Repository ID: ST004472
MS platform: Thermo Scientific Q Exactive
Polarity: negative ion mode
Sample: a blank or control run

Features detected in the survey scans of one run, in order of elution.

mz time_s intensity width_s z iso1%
223.028 571 6.2e4 41 - -
209.851 572 4.4e4 20 - -
175.001 573 4.3e4 39 - -
173.004 574 1.0e5 48 - -
106.041 574 1.1e5 2 - -
141.071 577 5.2e4 7 - -
209.853 578 4.0e4 3 - -
140.963 580 6.4e4 7 - -
96.969 581 1.9e5 162 - -
210.048 582 3.9e4 8 - -
141.069 582 6.3e4 6 - -
140.964 586 5.1e4 4 - -
165.019 587 1.2e5 8 1 9
141.069 589 5.0e4 3 - -
141.070 591 5.9e4 16 - -
179.902 591 3.9e4 90 - -
140.963 595 5.6e4 8 - -
177.905 595 5.2e4 99 - -
209.850 595 4.3e4 8 - -
187.107 599 4.0e4 165 - -
210.043 602 4.1e4 17 - -
140.964 603 6.0e4 14 - -
146.908 603 3.9e4 19 - -
210.047 610 4.8e4 16 - -
131.035 612 1.0e5 29 - -
209.853 613 4.8e4 11 - -
146.909 613 4.0e4 7 - -
210.044 615 4.1e4 3 - -
141.071 616 5.4e4 7 - -
141.070 616 6.3e4 8 - -
87.020 616 6.4e4 49 - -
147.022 617 4.3e4 18 - -
147.023 619 4.0e4 8 - -
140.963 623 6.5e4 5 - -
209.850 623 4.5e4 7 - -
210.045 626 4.5e4 6 - -
147.022 626 4.4e4 11 - -
204.924 629 6.0e4 73 - -
146.909 629 4.7e4 8 - -
267.095 630 4.4e4 5 - -
141.069 632 6.7e4 6 - -
243.899 634 6.0e4 53 - -
231.943 634 5.6e4 62 - -
140.963 635 7.1e4 2 - -
146.908 635 4.9e4 7 - -
209.853 636 4.6e4 23 - -
147.024 642 4.1e4 8 - -
147.022 642 4.8e4 33 - -
210.047 642 4.3e4 11 - -
209.850 649 3.7e4 18 - -
141.069 651 7.5e4 7 - -
123.988 652 1.5e5 164 - -
141.070 653 8.7e4 6 - -
147.023 653 4.4e4 2 - -
206.974 655 6.1e4 89 - -
140.963 655 8.7e4 5 - -
146.908 655 4.8e4 5 - -
141.071 656 8.8e4 4 - -
141.070 660 9.7e4 4 - -
140.963 662 9.4e4 2 - -
200.023 663 6.5e4 11 - -
196.025 663 4.1e4 9 - -
200.935 667 3.8e4 9 - -
140.964 668 1.0e5 8 - -
146.908 668 4.9e4 4 - -
141.071 669 9.8e4 3 - -
147.023 669 4.7e4 6 - -
141.069 671 8.1e4 2 - -
213.015 676 3.8e4 27 - -
196.025 676 4.4e4 5 - -
214.880 679 5.1e4 2 - -
189.858 679 3.2e5 2 - -
232.974 679 2.1e5 2 1 7
141.868 679 1.6e5 3 - -
158.846 679 1.1e5 2 - -
143.865 679 1.0e5 3 - -
166.833 679 5.7e4 2 - -
191.855 679 4.5e4 3 - -
159.878 679 4.3e4 3 - -
199.805 679 3.5e5 2 - -
141.069 679 9.2e4 2 - -
152.936 679 4.2e4 37 - -
179.955 681 6.4e4 69 - -
141.070 682 1.2e5 4 - -
184.032 682 7.0e4 6 - -
140.965 683 8.7e4 2 - -
201.114 683 5.2e4 7 - -
164.836 684 1.8e5 4 - -
140.963 685 1.2e5 6 - -
200.933 685 5.8e4 6 - -
146.908 685 5.2e4 6 - -
197.808 685 1.9e5 3 - -
195.811 685 1.7e5 3 - -
199.805 685 8.4e4 3 - -
258.984 686 5.8e4 33 - -
147.022 687 5.3e4 9 - -
158.989 687 4.2e4 52 - -
127.001 687 1.0e5 57 - -
140.963 688 1.3e5 6 - -
146.909 688 6.3e4 7 - -
178.978 688 8.4e4 44 - -
141.069 688 1.2e5 3 - -
201.114 688 5.5e4 3 - -
157.035 690 4.7e4 25 - -
162.019 690 7.8e4 12 - -
223.020 691 1.5e5 34 - -
286.003 691 5.6e4 40 - -
284.030 692 4.7e4 19 - -
236.992 692 2.1e5 29 - -
359.014 692 3.9e4 15 - -
141.071 693 1.4e5 8 - -
299.006 693 4.7e4 17 - -
200.931 693 4.1e4 4 - -
283.028 693 3.0e5 28 - -
187.009 693 4.7e4 28 - -
146.909 694 7.1e4 9 - -
197.808 694 3.8e5 1 - -
195.811 694 3.2e5 1 - -
176.980 694 2.0e5 39 1 13
199.805 694 1.9e5 1 - -
121.944 694 1.7e5 213 - -
182.930 694 1.0e5 1 - -
170.833 694 8.6e4 7 - -
143.865 694 8.3e4 1 - -
172.830 694 4.9e4 5 - -
184.927 694 4.9e4 2 - -
158.846 694 4.5e4 1 - -
155.911 694 3.7e4 1 - -
187.861 694 2.5e5 2 - -
164.836 694 2.0e5 1 - -
189.858 694 1.8e5 2 - -
203.029 694 1.2e5 28 - -
141.868 694 1.2e5 2 - -
168.836 694 5.5e4 5 - -
192.958 694 3.8e4 14 - -
147.022 695 7.2e4 17 - -
343.037 695 6.6e4 16 1 35
285.026 695 4.9e4 19 - -
238.989 695 3.6e4 22 - -
111.020 695 1.4e5 395 1 8
174.992 696 1.5e5 23 - -
204.000 696 1.1e5 45 - -
365.031 696 8.4e4 19 1 23
162.940 696 3.6e4 182 - -
115.003 697 1.0e5 8 - -
119.035 697 9.9e4 139 - -
141.069 697 7.8e4 5 - -
159.015 697 6.8e4 47 - -
132.982 697 4.2e4 6 - -
181.014 697 3.9e4 6 - -
128.035 698 2.3e5 7 1 7
116.035 699 2.0e5 6 - -
141.030 699 1.2e5 6 1 7
127.026 699 4.5e4 5 - -
173.081 700 4.3e4 13 - -
147.024 701 6.0e4 9 - -
146.910 702 5.6e4 10 - -
141.868 706 6.8e4 5 - -
210.949 706 6.3e4 64 - -
204.924 706 3.7e4 72 - -
187.861 707 1.8e5 5 - -
162.839 707 1.4e5 6 - -
160.842 707 1.2e5 5 - -
189.858 707 1.1e5 6 - -
214.880 707 5.6e4 5 - -
143.865 707 4.7e4 5 - -
164.836 707 4.0e4 6 - -
146.910 709 6.3e4 3 - -
171.066 710 9.2e4 10 1 13
141.071 710 6.1e4 5 - -
147.022 710 7.0e4 6 - -
141.069 710 5.5e4 3 - -
210.931 711 6.2e4 131 - -
127.076 711 4.8e4 14 - -
306.040 711 1.2e5 6 1 11
146.908 712 7.3e4 12 - -
140.962 712 6.4e4 12 - -
208.934 713 1.4e5 130 - -
92.928 713 1.4e5 72 - -
94.925 713 9.3e4 70 - -
211.946 713 6.9e4 66 - -
129.019 713 5.0e4 22 - -
141.071 716 6.4e4 3 - -
141.071 718 6.3e4 2 - -
147.023 719 7.0e4 6 - -
141.069 719 5.7e4 2 - -
146.909 720 7.2e4 2 - -
140.963 720 6.4e4 2 - -
225.911 722 3.6e4 80 - -
165.019 722 1.3e5 11 1 9
146.910 722 6.8e4 3 - -
140.964 722 6.1e4 3 - -
141.071 724 6.4e4 2 - -
139.999 725 3.9e4 7 - -
187.097 726 2.6e5 8 1 11
146.908 726 7.5e4 7 - -
140.963 726 6.5e4 6 - -
158.009 730 4.3e4 8 - -
173.004 731 5.3e4 88 - -
146.910 732 7.5e4 13 - -
147.023 733 7.6e4 7 - -
140.964 734 6.3e4 12 - -
180.926 734 3.7e4 93 - -
103.003 736 1.6e5 29 - -
141.070 740 6.6e4 8 - -
147.022 741 7.5e4 11 - -
146.908 747 7.6e4 5 - -
140.963 747 6.7e4 5 - -
147.024 748 6.4e4 4 - -
141.071 748 6.0e4 5 - -
231.943 749 5.4e4 75 - -
146.908 750 7.9e4 4 - -
140.963 750 6.7e4 4 - -
161.045 751 4.6e4 15 - -
141.069 753 6.6e4 8 - -
222.936 755 3.8e4 130 - -
148.970 756 7.6e4 138 - -
147.963 756 4.8e4 125 - -
140.964 757 6.7e4 7 - -
147.024 759 7.3e4 3 - -
141.071 759 6.5e4 3 - -
146.908 760 7.8e4 13 - -
165.019 762 1.5e5 9 - -
147.022 762 7.4e4 13 - -
147.024 766 6.8e4 8 - -
173.009 768 8.1e4 8 - -
211.882 770 9.0e4 108 - -
173.081 770 8.0e4 8 - -
294.179 771 1.2e5 385 - -
141.070 772 6.9e4 13 - -
146.910 774 7.0e4 6 - -
147.024 775 3.6e4 4 - -
140.964 776 7.7e4 7 - -
141.071 776 7.0e4 2 - -
249.955 777 3.8e4 87 - -
147.022 779 6.8e4 33 - -
141.070 780 8.3e4 5 - -
145.970 780 3.9e4 60 - -
221.066 780 3.9e4 9 - -
141.071 783 8.5e4 11 - -
200.023 783 5.1e4 130 - -
101.981 786 7.5e4 135 - -
147.024 788 5.3e4 13 - -
117.019 791 4.2e5 10 1 5
122.024 791 3.6e4 10 - -
204.970 793 1.2e5 59 - -
141.070 797 1.1e5 17 - -
161.045 797 8.5e4 10 - -
125.900 797 4.0e4 24 - -
143.991 800 2.4e5 66 - -
140.963 800 1.1e5 26 - -
447.034 800 5.5e4 41 - -
286.973 800 5.1e4 46 - -
328.984 800 4.1e4 43 - -
246.981 802 1.1e5 50 - -
243.062 802 4.1e4 10 - -
145.050 804 2.2e5 22 - -
263.012 804 4.2e4 47 - -
77.015 804 4.1e4 54 - -
283.028 805 2.0e5 49 1 16
181.009 805 1.3e5 133 - -
305.023 805 3.9e4 41 - -
223.020 807 1.5e5 51 1 8
174.992 807 1.3e5 57 - -
365.031 807 1.0e5 47 1 21
141.070 807 9.7e4 22 - -
270.942 807 5.5e4 52 - -
147.023 807 4.2e4 21 - -
99.006 809 3.3e5 135 - -
92.975 809 2.2e5 79 - -
140.964 810 9.0e4 31 - -
188.905 810 4.8e4 143 - -
145.014 812 8.2e4 14 - -
221.030 816 4.4e4 53 - -
147.030 816 4.3e4 37 - -
123.902 819 1.1e5 76 - -
278.999 819 7.1e4 38 - -
203.029 819 5.6e4 61 - -
116.934 819 3.8e4 40 - -
320.047 821 3.1e5 29 1 9
304.060 821 5.7e4 26 - -
252.978 821 4.5e4 41 - -
122.024 821 4.3e4 33 - -
227.005 821 4.2e4 60 - -
313.931 822 1.8e5 101 - -
355.977 822 1.0e5 36 - -
247.990 822 9.3e4 38 - -
172.957 824 3.1e5 53 - -
154.947 824 1.4e5 54 - -
250.981 824 1.1e5 40 - -
146.046 824 9.2e4 14 - -
356.171 824 8.0e4 133 1 20
279.997 824 6.8e4 28 - -
232.979 824 6.2e4 22 - -
102.056 824 3.8e4 62 - -
196.994 826 1.8e5 54 - -
134.844 828 4.6e4 9 - -
195.905 829 3.5e5 7 - -
272.883 829 2.0e5 7 - -
237.952 829 1.9e5 9 - -
88.988 829 1.3e5 12 - -
314.930 829 1.1e5 9 - -
192.911 829 1.1e5 7 - -
161.913 829 9.1e4 9 - -
196.903 829 8.5e4 7 - -
262.955 829 4.3e4 5 - -
273.883 829 3.8e4 5 - -
132.900 831 4.3e5 7 - -
162.939 831 4.2e5 9 - -
114.934 831 2.8e5 7 - -
118.927 831 1.6e5 9 - -
226.830 831 8.9e4 7 - -
238.950 831 6.9e4 9 - -
234.958 831 6.7e4 9 - -
138.890 831 6.4e4 7 - -
218.942 831 6.4e4 7 - -
220.887 831 5.5e4 7 - -
193.910 831 4.9e4 142 - -
72.993 833 9.6e4 81 - -
118.899 833 9.5e4 9 - -
150.889 833 8.5e4 9 - -
161.944 833 7.5e4 21 - -
116.889 833 6.8e4 11 - -
318.864 833 4.2e4 7 - -
143.915 835 7.7e4 14 - -
94.965 835 4.3e4 42 - -
174.934 836 3.4e5 25 - -
496.794 836 4.1e4 12 - -
314.980 836 3.9e4 12 - -
264.900 836 3.8e4 9 - -
532.770 836 3.7e4 14 - -
299.002 838 2.4e5 18 1 19
116.959 838 1.8e5 22 - -
396.979 838 8.7e4 16 - -
139.975 838 8.3e4 15 - -
142.944 838 6.7e4 22 - -
169.087 838 5.9e4 387 - -
298.861 838 5.7e4 16 - -
214.905 838 4.1e4 20 - -
95.985 838 4.0e4 12 - -
134.916 838 3.9e4 11 - -
134.017 838 3.9e4 16 - -
436.792 838 3.6e4 12 - -
452.900 840 4.1e5 11 1 10
296.882 840 3.4e5 15 - -
354.924 840 3.1e5 13 - -
330.869 840 2.3e5 9 - -
194.937 840 2.2e5 11 - -
590.811 840 1.3e5 11 - -
232.892 840 1.3e5 9 - -
98.956 840 1.1e5 12 - -
216.994 840 1.0e5 16 - -
238.859 840 1.0e5 18 - -
454.880 840 8.4e4 11 - -
434.793 840 8.4e4 18 - -
494.834 840 8.3e4 11 - -
321.087 840 8.2e4 18 - -
688.786 840 8.1e4 5 - -
214.955 840 7.9e4 16 - -
103.040 840 7.9e4 43 - -
530.791 840 7.7e4 9 - -
388.911 840 7.7e4 16 - -
494.815 840 7.7e4 9 - -
332.867 840 7.1e4 8 - -
113.024 840 6.7e4 84 - -
196.925 840 6.6e4 16 - -
434.812 840 6.6e4 12 - -
428.846 840 6.0e4 11 - -
292.914 840 5.9e4 12 - -
546.822 840 5.4e4 11 - -
592.811 840 5.3e4 8 - -
298.899 840 5.0e4 11 - -
254.840 840 4.8e4 11 - -
270.858 840 4.5e4 15 - -
628.768 840 4.1e4 9 - -
162.019 840 3.9e4 43 - -
390.909 840 3.8e4 9 - -
256.947 842 3.6e5 16 - -
394.858 842 3.4e5 15 - -
334.838 842 3.2e5 16 - -
506.887 842 3.0e5 9 - -
160.949 842 2.4e5 22 - -
588.833 842 2.4e5 11 - -
492.835 842 2.4e5 11 - -
134.943 842 2.3e5 16 - -
550.877 842 2.2e5 9 - -
159.965 842 1.9e5 24 - -
432.814 842 1.7e5 13 - -
448.846 842 1.5e5 13 - -
143.970 842 1.5e5 16 - -
97.977 842 1.5e5 13 - -
686.810 842 1.5e5 9 - -
508.885 842 1.3e5 11 - -
548.898 842 1.3e5 9 - -
160.993 842 1.2e5 16 - -
648.853 842 1.1e5 9 - -
396.838 842 1.0e5 16 - -
290.934 842 1.0e5 16 - -
336.836 842 9.7e4 16 - -
396.856 842 9.2e4 12 - -
